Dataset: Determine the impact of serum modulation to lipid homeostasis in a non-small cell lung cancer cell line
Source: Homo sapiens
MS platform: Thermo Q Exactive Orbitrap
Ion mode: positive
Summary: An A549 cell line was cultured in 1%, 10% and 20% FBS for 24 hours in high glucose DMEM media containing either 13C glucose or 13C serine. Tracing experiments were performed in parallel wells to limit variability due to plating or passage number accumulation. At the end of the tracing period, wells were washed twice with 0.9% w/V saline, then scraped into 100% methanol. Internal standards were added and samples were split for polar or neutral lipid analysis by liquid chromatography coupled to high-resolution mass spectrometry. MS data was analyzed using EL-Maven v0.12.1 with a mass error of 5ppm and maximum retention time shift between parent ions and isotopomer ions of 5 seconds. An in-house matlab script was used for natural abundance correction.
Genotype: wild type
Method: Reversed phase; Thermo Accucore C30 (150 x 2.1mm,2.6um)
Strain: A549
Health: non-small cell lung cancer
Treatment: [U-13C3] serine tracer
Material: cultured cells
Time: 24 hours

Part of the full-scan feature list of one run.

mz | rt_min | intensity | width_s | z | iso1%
766.534 | 18.65 | 3.6e6 | 6 | 1 | 52
791.342 | 18.65 | 1.9e6 | 5 | 1 | 34
688.527 | 18.66 | 1.4e6 | 7 | 1 | 40
888.646 | 18.67 | 2.9e6 | 9 | 1 | 55
775.318 | 18.67 | 9.2e5 | 6 | 1 | 18
732.590 | 18.69 | 5.7e6 | 15 | - | -
768.554 | 18.72 | 1.5e8 | 6 | 1 | 57
627.534 | 18.72 | 1.1e7 | 6 | 1 | 45
738.543 | 18.72 | 8.2e6 | 6 | 1 | 43
790.534 | 18.72 | 5.0e6 | 8 | 1 | 52
733.594 | 18.72 | 2.6e6 | 15 | - | -
696.650 | 18.72 | 8.7e5 | 6 | 1 | 52
790.557 | 18.73 | 1.5e6 | 11 | 1 | 57
794.569 | 18.74 | 5.8e6 | 10 | 1 | 45
793.568 | 18.74 | 3.1e6 | 13 | - | -
758.607 | 18.74 | 1.6e6 | 19 | 1 | 56
829.647 | 18.74 | 1.1e7 | 9 | 1 | 50
738.625 | 18.74 | 1.2e6 | 7 | 1 | 44
733.622 | 18.78 | 2.7e6 | 8 | 1 | 52
764.640 | 18.78 | 8.8e5 | 7 | 1 | 45
768.588 | 18.81 | 2.9e6 | 10 | 1 | 47
580.495 | 18.81 | 1.3e6 | 5 | 1 | 36
540.503 | 18.81 | 1.2e6 | 5 | 1 | 36
575.540 | 18.82 | 5.0e6 | 5 | 1 | 30
782.605 | 18.82 | 1.8e6 | 11 | 1 | 43
537.535 | 18.84 | 3.6e6 | 9 | 1 | 29
809.653 | 18.85 | 1.3e6 | 10 | - | -
818.605 | 18.86 | 2.5e6 | 10 | 1 | 58
752.560 | 18.87 | 9.6e6 | 7 | 1 | 47
1294.363 | 18.87 | 1.4e6 | 6 | 1 | 123
726.543 | 18.89 | 6.5e6 | 7 | 1 | 42
748.585 | 18.91 | 2.1e7 | 10 | 1 | 43
532.439 | 18.91 | 6.9e6 | 8 | 1 | 31
515.413 | 18.91 | 2.7e6 | 9 | 1 | 30
537.395 | 18.91 | 1.4e6 | 8 | 1 | 31
658.540 | 18.91 | 1.2e6 | 6 | - | -
684.556 | 18.92 | 8.7e5 | 5 | 1 | 44
774.601 | 18.93 | 9.0e7 | 11 | 1 | 49
776.559 | 18.94 | 9.8e6 | 6 | 1 | 47
796.582 | 18.94 | 4.3e6 | 11 | 1 | 49
740.558 | 18.94 | 1.5e6 | 15 | 1 | 40
812.614 | 18.95 | 5.1e7 | 28 | 1 | 51
758.222 | 18.95 | 4.9e7 | 7 | 1 | 73
779.631 | 18.95 | 3.8e7 | 9 | 1 | 47
800.616 | 18.95 | 2.4e7 | 11 | 1 | 58
777.609 | 18.95 | 1.7e6 | 11 | - | -
718.575 | 18.96 | 3.4e7 | 10 | 1 | 45
838.631 | 18.96 | 1.4e7 | 10 | 1 | 49
778.625 | 18.96 | 1.3e6 | 9 | - | -
822.598 | 18.96 | 1.2e6 | 9 | 1 | 47
744.591 | 18.99 | 6.3e7 | 12 | 1 | 47
766.572 | 18.99 | 2.5e6 | 12 | 1 | 49
770.605 | 19.00 | 1.8e7 | 14 | 1 | 47
589.566 | 19.00 | 1.2e6 | 5 | 1 | 43
737.586 | 19.01 | 5.2e6 | 6 | 1 | 42
759.572 | 19.01 | 1.6e6 | 11 | - | -
732.554 | 19.03 | 7.4e6 | 9 | 1 | 45
676.527 | 19.03 | 1.2e6 | 7 | 1 | 49
860.295 | 19.04 | 1.4e7 | 5 | 1 | 29
877.322 | 19.04 | 1.3e7 | 5 | 1 | 29
771.573 | 19.04 | 2.4e6 | 8 | - | -
772.577 | 19.04 | 2.4e6 | 8 | 1 | 33
882.276 | 19.04 | 9.7e5 | 5 | 1 | 32
905.352 | 19.04 | 8.6e5 | 5 | 1 | 28
561.524 | 19.06 | 1.2e6 | 7 | 1 | 36
702.543 | 19.07 | 4.3e7 | 7 | 1 | 44
724.525 | 19.07 | 3.8e6 | 7 | 1 | 39
750.540 | 19.08 | 8.9e5 | 8 | 1 | 48
825.619 | 19.08 | 8.4e5 | 10 | - | -
728.559 | 19.09 | 1.1e7 | 7 | 1 | 45
794.605 | 19.10 | 1.6e7 | 11 | 1 | 50
720.590 | 19.11 | 4.1e7 | 11 | 1 | 42
820.621 | 19.11 | 3.4e6 | 14 | 1 | 50
826.631 | 19.11 | 1.7e6 | 25 | - | -
742.574 | 19.11 | 1.1e6 | 14 | 1 | 37
522.597 | 19.12 | 2.9e6 | 6 | 1 | 38
558.509 | 19.12 | 2.1e6 | 6 | 1 | 33
774.541 | 19.14 | 7.0e6 | 7 | 1 | 49
746.606 | 19.15 | 1.3e8 | 14 | 1 | 46
752.559 | 19.15 | 9.6e7 | 6 | 1 | 49
611.540 | 19.15 | 2.2e6 | 7 | 1 | 39
796.522 | 19.15 | 1.1e6 | 8 | 1 | 41
772.621 | 19.15 | 2.6e7 | 13 | 1 | 48
864.647 | 19.15 | 4.2e6 | 15 | 1 | 51
584.525 | 19.15 | 4.1e6 | 6 | 1 | 36
589.480 | 19.16 | 1.0e6 | 8 | 1 | 38
827.634 | 19.16 | 8.8e5 | 26 | - | -
778.574 | 19.17 | 4.0e6 | 10 | 1 | 46
660.556 | 19.17 | 1.7e6 | 6 | 1 | 41
768.587 | 19.18 | 4.4e6 | 14 | 1 | 45
610.540 | 19.18 | 2.1e6 | 6 | - | -
704.559 | 19.18 | 1.8e6 | 6 | 1 | 43
1369.383 | 19.18 | 1.4e6 | 6 | 1 | 108
1368.382 | 19.18 | 9.9e5 | 6 | - | -
796.585 | 19.24 | 3.3e6 | 6 | 1 | 52
890.663 | 19.24 | 2.2e6 | 11 | 1 | 53
796.620 | 19.26 | 1.7e7 | 10 | 1 | 49
581.599 | 19.26 | 2.0e6 | 5 | 1 | 36
621.592 | 19.26 | 1.3e6 | 5 | 1 | 39
770.570 | 19.27 | 6.4e6 | 6 | 1 | 48
